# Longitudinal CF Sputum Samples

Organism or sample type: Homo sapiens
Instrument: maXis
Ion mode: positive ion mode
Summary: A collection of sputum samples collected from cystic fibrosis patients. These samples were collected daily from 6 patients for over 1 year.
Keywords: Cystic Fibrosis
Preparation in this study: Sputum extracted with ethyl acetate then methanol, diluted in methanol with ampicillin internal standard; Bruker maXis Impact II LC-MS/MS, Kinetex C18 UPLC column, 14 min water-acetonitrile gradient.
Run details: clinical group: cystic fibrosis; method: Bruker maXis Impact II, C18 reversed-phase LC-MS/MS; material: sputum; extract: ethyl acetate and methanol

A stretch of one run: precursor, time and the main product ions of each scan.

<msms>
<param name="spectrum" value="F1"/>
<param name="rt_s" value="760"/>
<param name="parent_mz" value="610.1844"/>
<mz_values>167.055 221.084 239.096 281.050 285.010 299.063 355.069 356.070 357.068 400.985</mz_values>
<intensity_values>23 14 45 11 32 42 100 31 24 16</intensity_values>
</msms>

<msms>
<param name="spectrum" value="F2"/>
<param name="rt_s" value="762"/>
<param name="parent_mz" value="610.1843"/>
<mz_values>167.055 221.085 239.096 266.998 285.009 299.062 355.070 356.072 357.068 418.996</mz_values>
<intensity_values>28 19 53 17 40 48 100 35 20 19</intensity_values>
</msms>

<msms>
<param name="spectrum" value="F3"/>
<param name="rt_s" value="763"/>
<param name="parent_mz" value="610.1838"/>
<mz_values>167.055 221.085 239.094 285.009 299.062 355.069 356.071 357.068 415.035 418.996</mz_values>
<intensity_values>28 16 48 40 45 100 36 18 13 14</intensity_values>
</msms>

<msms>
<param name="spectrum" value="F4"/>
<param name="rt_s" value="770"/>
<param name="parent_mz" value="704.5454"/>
<mz_values>245.117 286.142 304.152 322.163 323.169 350.160 434.294 462.281 546.416 704.542</mz_values>
<intensity_values>24 52 55 84 20 80 100 72 21 95</intensity_values>
</msms>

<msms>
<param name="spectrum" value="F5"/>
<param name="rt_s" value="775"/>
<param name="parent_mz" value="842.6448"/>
<mz_values>137.130 349.214 618.394 698.494 782.557 783.589 784.779 840.638 840.761 842.653</mz_values>
<intensity_values>7 7 7 8 8 9 7 13 7 100</intensity_values>
</msms>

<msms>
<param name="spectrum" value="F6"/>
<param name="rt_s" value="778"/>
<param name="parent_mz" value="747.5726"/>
<mz_values>169.050 184.073 233.167 633.429 635.448 709.396 743.522 744.538 745.553 747.572</mz_values>
<intensity_values>3 16 3 7 8 3 2 5 50 100</intensity_values>
</msms>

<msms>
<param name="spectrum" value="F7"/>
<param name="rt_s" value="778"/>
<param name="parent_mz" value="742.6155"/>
<mz_values>169.051 184.073 185.079 197.079 221.045 239.055 241.068 242.072 257.065 259.085</mz_values>
<intensity_values>18 67 13 13 63 58 100 32 17 27</intensity_values>
</msms>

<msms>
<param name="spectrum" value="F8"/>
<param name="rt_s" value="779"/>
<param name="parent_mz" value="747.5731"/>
<mz_values>184.074 242.070 633.431 634.447 635.440 637.479 709.390 744.524 745.552 747.570</mz_values>
<intensity_values>4 5 5 3 8 4 4 8 32 100</intensity_values>
</msms>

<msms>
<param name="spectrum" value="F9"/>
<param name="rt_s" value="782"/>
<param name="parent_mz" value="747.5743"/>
<mz_values>184.075 241.073 242.071 635.444 636.456 637.492 743.518 744.538 745.551 747.574</mz_values>
<intensity_values>9 2 3 7 3 1 2 4 14 100</intensity_values>
</msms>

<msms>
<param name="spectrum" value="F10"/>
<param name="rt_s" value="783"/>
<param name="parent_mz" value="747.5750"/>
<mz_values>184.072 241.072 523.326 635.453 636.466 709.376 743.516 744.516 745.553 747.574</mz_values>
<intensity_values>13 4 2 7 2 3 2 4 11 100</intensity_values>
</msms>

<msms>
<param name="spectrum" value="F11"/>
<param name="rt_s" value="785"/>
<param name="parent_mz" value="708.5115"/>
<mz_values>439.211 495.268 496.273 551.326 552.342 607.393 608.391 663.453 664.471 665.464</mz_values>
<intensity_values>12 41 12 69 19 100 31 25 19 11</intensity_values>
</msms>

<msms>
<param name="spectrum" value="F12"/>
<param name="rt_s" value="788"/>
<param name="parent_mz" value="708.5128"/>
<mz_values>184.074 185.078 495.264 551.330 552.330 607.387 608.394 609.413 663.458 664.460</mz_values>
<intensity_values>100 18 25 24 17 28 11 8 17 15</intensity_values>
</msms>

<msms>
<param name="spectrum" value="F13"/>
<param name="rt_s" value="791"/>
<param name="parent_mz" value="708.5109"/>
<mz_values>184.073 495.262 496.282 551.329 552.328 607.391 608.393 663.448 664.459 665.460</mz_values>
<intensity_values>100 32 13 55 17 41 22 30 13 6</intensity_values>
</msms>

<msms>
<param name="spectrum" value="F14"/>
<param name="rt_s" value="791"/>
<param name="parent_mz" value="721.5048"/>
<mz_values>97.101 120.966 164.010 184.073 185.074 279.269 361.272 542.487 577.514 679.467</mz_values>
<intensity_values>7 8 12 100 13 12 26 8 9 9</intensity_values>
</msms>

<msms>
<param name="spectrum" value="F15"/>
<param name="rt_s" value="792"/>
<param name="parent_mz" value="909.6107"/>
<mz_values>124.087 226.950 245.150 247.115 247.165 248.172 362.923 430.918 756.551 771.487</mz_values>
<intensity_values>35 12 6 7 100 20 8 9 6 5</intensity_values>
</msms>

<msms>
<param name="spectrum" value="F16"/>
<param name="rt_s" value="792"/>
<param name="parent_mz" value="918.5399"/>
<mz_values>146.984 226.953 259.153 723.494 756.541 782.561 782.645 783.579 784.572 808.603</mz_values>
<intensity_values>13 19 12 21 15 100 14 37 20 9</intensity_values>
</msms>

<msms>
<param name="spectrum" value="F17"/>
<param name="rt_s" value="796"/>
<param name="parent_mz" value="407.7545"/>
<mz_values>163.015 181.025 256.000 314.817 335.166 336.803 337.181 353.181 355.192 356.197</mz_values>
<intensity_values>13 17 17 15 40 13 50 18 100 13</intensity_values>
</msms>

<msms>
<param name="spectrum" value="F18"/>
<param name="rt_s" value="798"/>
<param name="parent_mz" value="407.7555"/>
<mz_values>125.003 164.017 327.153 331.132 335.166 336.171 337.187 353.183 355.191 356.195</mz_values>
<intensity_values>16 16 20 17 47 19 20 33 100 35</intensity_values>
</msms>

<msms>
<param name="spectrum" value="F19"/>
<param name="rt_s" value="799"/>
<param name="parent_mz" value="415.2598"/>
<mz_values>163.012 240.098 256.001 307.134 311.169 325.148 327.161 329.177 347.190 365.202</mz_values>
<intensity_values>36 39 43 30 30 27 77 100 95 48</intensity_values>
</msms>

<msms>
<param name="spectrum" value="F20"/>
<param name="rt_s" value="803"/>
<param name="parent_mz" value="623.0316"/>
<mz_values>248.982 284.897 331.963 393.974 413.985 416.965 477.986 540.006 558.017 623.032</mz_values>
<intensity_values>11 9 11 27 9 7 25 62 20 100</intensity_values>
</msms>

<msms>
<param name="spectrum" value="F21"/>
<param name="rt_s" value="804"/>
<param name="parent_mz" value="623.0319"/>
<mz_values>393.969 413.978 415.966 455.986 475.990 477.993 540.005 541.007 558.009 623.029</mz_values>
<intensity_values>21 10 9 20 8 44 86 17 38 100</intensity_values>
</msms>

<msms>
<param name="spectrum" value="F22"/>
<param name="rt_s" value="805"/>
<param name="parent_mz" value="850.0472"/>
<mz_values>202.879 269.955 277.026 460.877 504.356 541.370 594.704 808.001 809.014 850.040</mz_values>
<intensity_values>9 7 7 8 10 9 7 100 10 11</intensity_values>
</msms>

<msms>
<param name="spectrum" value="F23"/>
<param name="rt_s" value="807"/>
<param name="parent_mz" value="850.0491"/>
<mz_values>130.885 230.892 478.328 500.771 565.326 746.586 808.004 809.000 809.989 850.054</mz_values>
<intensity_values>9 16 14 8 8 9 100 23 8 9</intensity_values>
</msms>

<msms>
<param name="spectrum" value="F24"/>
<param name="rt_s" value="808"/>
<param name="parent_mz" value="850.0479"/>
<mz_values>232.924 244.875 251.956 393.275 418.789 618.589 631.554 807.998 809.014 850.050</mz_values>
<intensity_values>6 6 7 6 5 5 6 100 13 13</intensity_values>
</msms>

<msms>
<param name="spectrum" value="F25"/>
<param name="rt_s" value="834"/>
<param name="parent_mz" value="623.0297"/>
<mz_values>292.923 331.950 393.972 415.973 475.989 477.986 540.007 541.012 558.008 623.031</mz_values>
<intensity_values>9 10 19 9 19 19 83 8 22 100</intensity_values>
</msms>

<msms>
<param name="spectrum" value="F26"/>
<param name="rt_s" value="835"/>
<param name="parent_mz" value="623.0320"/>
<mz_values>333.947 393.977 395.961 415.973 455.992 475.992 477.986 540.006 558.016 623.032</mz_values>
<intensity_values>11 12 11 14 15 20 41 90 23 100</intensity_values>
</msms>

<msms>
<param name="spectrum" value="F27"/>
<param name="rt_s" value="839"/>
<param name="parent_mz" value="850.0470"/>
<mz_values>338.891 655.981 684.082 703.199 719.721 728.622 774.124 808.002 809.012 850.044</mz_values>
<intensity_values>6 5 9 4 4 5 4 100 14 15</intensity_values>
</msms>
